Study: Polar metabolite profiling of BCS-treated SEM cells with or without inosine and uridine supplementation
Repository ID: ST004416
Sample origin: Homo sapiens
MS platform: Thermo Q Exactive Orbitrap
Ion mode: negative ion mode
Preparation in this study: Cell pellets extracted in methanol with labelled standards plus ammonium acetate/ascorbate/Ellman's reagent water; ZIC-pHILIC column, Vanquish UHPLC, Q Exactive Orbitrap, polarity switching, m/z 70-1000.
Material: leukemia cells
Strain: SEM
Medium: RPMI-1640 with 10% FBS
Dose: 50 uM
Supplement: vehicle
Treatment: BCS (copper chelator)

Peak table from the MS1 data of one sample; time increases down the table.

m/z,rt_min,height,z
260.028,2.47,1.4e6,2
471.032,2.47,3.6e5,-
776.561,2.47,2.1e5,-
834.532,2.47,2.0e5,-
181.017,2.47,1.5e5,-
98.967,2.47,1.5e5,-
192.068,2.49,5.5e5,-
170.029,2.49,5.2e5,-
536.095,2.49,5.0e5,1
108.004,2.49,3.4e5,-
422.760,2.49,3.4e5,-
213.964,2.49,3.2e5,-
378.806,2.49,3.1e5,-
379.053,2.49,2.2e5,-
284.260,2.49,2.1e5,-
863.569,2.49,1.9e5,-
244.155,2.49,1.6e5,-
752.558,2.49,1.4e5,-
845.578,2.49,1.4e5,-
241.120,2.49,1.2e5,-
112.987,2.49,1.2e5,-
199.077,2.49,9.7e4,-
199.008,2.51,6.3e5,-
520.072,2.51,5.0e5,-
122.008,2.51,2.2e5,-
219.176,2.51,1.9e5,-
232.024,2.51,1.4e5,-
381.981,2.53,5.5e5,-
137.026,2.53,3.8e5,-
143.073,2.53,2.2e5,-
147.031,2.55,3.7e5,-
187.062,2.55,2.4e5,-
749.537,2.55,1.8e5,-
146.026,2.55,1.1e5,-
446.971,2.57,4.3e5,-
150.991,2.57,3.6e5,-
861.618,2.57,1.3e5,-
306.967,2.57,1.1e5,-
115.041,2.59,2.9e5,-
229.145,2.59,2.6e5,-
101.061,2.59,2.3e5,-
147.068,2.59,2.0e5,-
182.988,2.59,2.0e5,-
806.596,2.59,1.6e5,-
170.003,2.61,4.9e5,-
71.890,2.61,2.3e5,-
266.151,2.61,2.0e5,-
298.156,2.61,1.7e5,-
96.009,2.61,1.6e5,-
177.032,2.61,1.6e5,-
157.052,2.61,1.1e5,-
149.999,2.63,5.7e5,-
147.021,2.63,4.8e5,-
172.992,2.63,4.2e5,-
649.987,2.63,2.6e5,-
172.000,2.65,2.0e5,-
310.003,2.65,2.0e5,-
169.009,2.65,1.9e5,-
173.047,2.65,1.5e5,-
151.041,2.65,1.5e5,-
137.037,2.65,1.4e5,-
135.972,2.65,1.3e5,-
135.946,2.65,1.2e5,-
186.114,2.66,7.6e5,-
190.055,2.66,5.8e5,-
397.948,2.66,4.5e5,-
161.990,2.66,3.7e5,-
94.226,2.66,3.6e5,-
95.980,2.66,2.7e5,-
378.967,2.66,2.4e5,-
226.030,2.66,2.4e5,-
147.058,2.66,1.9e5,-
892.576,2.66,1.7e5,-
410.961,2.66,1.6e5,-
150.003,2.68,5.3e5,-
852.003,2.68,5.0e5,-
365.991,2.68,4.3e5,-
350.016,2.68,3.6e5,-
71.890,2.68,2.7e5,-
269.131,2.68,1.9e5,-
127.078,2.68,1.9e5,-
178.052,2.68,1.7e5,-
327.180,2.68,1.6e5,-
879.980,2.68,1.4e5,-
156.997,2.68,1.3e5,-
135.031,2.70,8.4e5,-
734.009,2.70,4.5e5,-
379.205,2.70,3.9e5,-
181.993,2.70,3.9e5,-
336.012,2.70,3.6e5,-
109.042,2.70,3.6e5,-
245.971,2.70,3.4e5,-
96.960,2.70,2.4e5,-
316.010,2.70,2.0e5,-
106.042,2.70,1.6e5,-
288.016,2.70,1.6e5,-
134.037,2.70,1.6e5,-
213.187,2.70,1.5e5,-
197.981,2.70,1.4e5,-
179.057,2.70,1.3e5,-
259.012,2.70,1.3e5,-
366.970,2.72,1.1e6,-
379.200,2.72,2.7e5,-
339.029,2.72,2.1e5,-
413.942,2.72,1.5e5,-
134.049,2.72,1.4e5,-
158.128,2.72,1.2e5,-
91.022,2.74,4.9e5,-
113.026,2.74,2.3e5,-
100.986,2.74,1.8e5,-
93.034,2.74,1.5e5,-
177.031,2.74,1.3e5,-
896.605,2.74,1.2e5,-
745.560,2.76,2.5e5,-
165.998,2.76,1.7e5,-
276.011,2.76,1.2e5,-
96.977,2.78,2.0e5,-
200.003,2.78,1.3e5,-
353.049,2.80,1.4e6,1
166.055,2.80,3.9e5,-
165.021,2.80,2.1e5,-
257.989,2.80,2.0e5,-
94.996,2.82,3.2e5,-
195.004,2.82,1.7e5,-
219.042,2.84,1.4e5,-
83.014,2.86,8.2e5,-
152.973,2.86,7.6e5,-
144.031,2.86,4.9e5,-
153.989,2.86,3.4e5,-
84.009,2.86,3.3e5,-
426.994,2.86,2.7e5,-
173.119,2.86,1.9e5,-
101.025,2.86,1.7e5,-
106.996,2.88,2.8e5,-
866.561,2.88,1.6e5,-
71.014,2.88,1.5e5,-
135.031,2.89,7.5e5,-
430.940,2.89,3.9e5,-
392.986,2.89,1.5e5,-
140.983,2.91,6.1e5,-
448.919,2.91,2.5e5,-
163.078,2.91,1.6e5,-
159.104,2.91,1.6e5,-
430.928,2.93,1.2e6,-
854.886,2.93,1.1e6,-
856.884,2.93,4.3e5,-
167.959,2.93,2.9e5,-
340.954,2.95,1.0e6,-
135.031,2.95,9.3e5,-
94.996,2.95,7.3e5,-
106.996,2.95,6.3e5,-
290.957,2.95,4.7e5,-
137.037,2.95,3.6e5,-
274.984,2.97,1.1e6,-
106.737,2.97,3.7e5,-
136.995,2.97,3.6e5,-
187.961,2.99,7.4e5,-
170.011,2.99,5.9e5,-
151.965,2.99,5.4e5,-
184.970,2.99,4.9e5,-
113.962,2.99,3.9e5,-
339.961,3.01,9.9e5,-
248.080,3.01,6.2e5,-
735.175,3.01,6.1e5,-
127.973,3.03,1.2e6,-
212.966,3.03,6.8e5,-
153.068,3.03,6.5e5,-
381.970,3.05,1.0e6,-
229.954,3.05,9.3e5,-
384.943,3.05,5.7e5,-
153.008,3.07,8.0e5,-
92.014,3.07,5.7e5,-
218.104,3.09,1.3e6,-
139.965,3.09,7.9e5,-
108.004,3.09,7.4e5,-
261.958,3.11,1.3e6,-
425.004,3.12,1.3e6,-
307.003,3.12,1.3e6,-
721.159,3.12,8.5e5,-
84.975,3.12,7.4e5,-
230.947,3.14,1.4e6,-
416.947,3.14,1.3e6,-
395.015,3.16,1.5e6,-
128.965,3.16,1.4e6,-
319.970,3.16,1.2e6,-
200.957,3.16,8.4e5,-
641.945,3.20,1.5e6,-
140.994,3.24,1.1e6,-
157.012,3.24,9.5e5,-
235.978,3.26,1.4e6,-
197.981,3.28,1.4e6,-
200.984,3.28,1.1e6,-
141.986,3.28,1.0e6,-
261.989,3.30,1.2e6,-
176.985,3.32,1.2e6,-
310.977,3.32,1.2e6,-
185.961,3.34,1.4e6,-
242.005,3.34,9.3e5,-
167.989,3.37,1.4e6,-
135.031,3.37,1.4e6,-
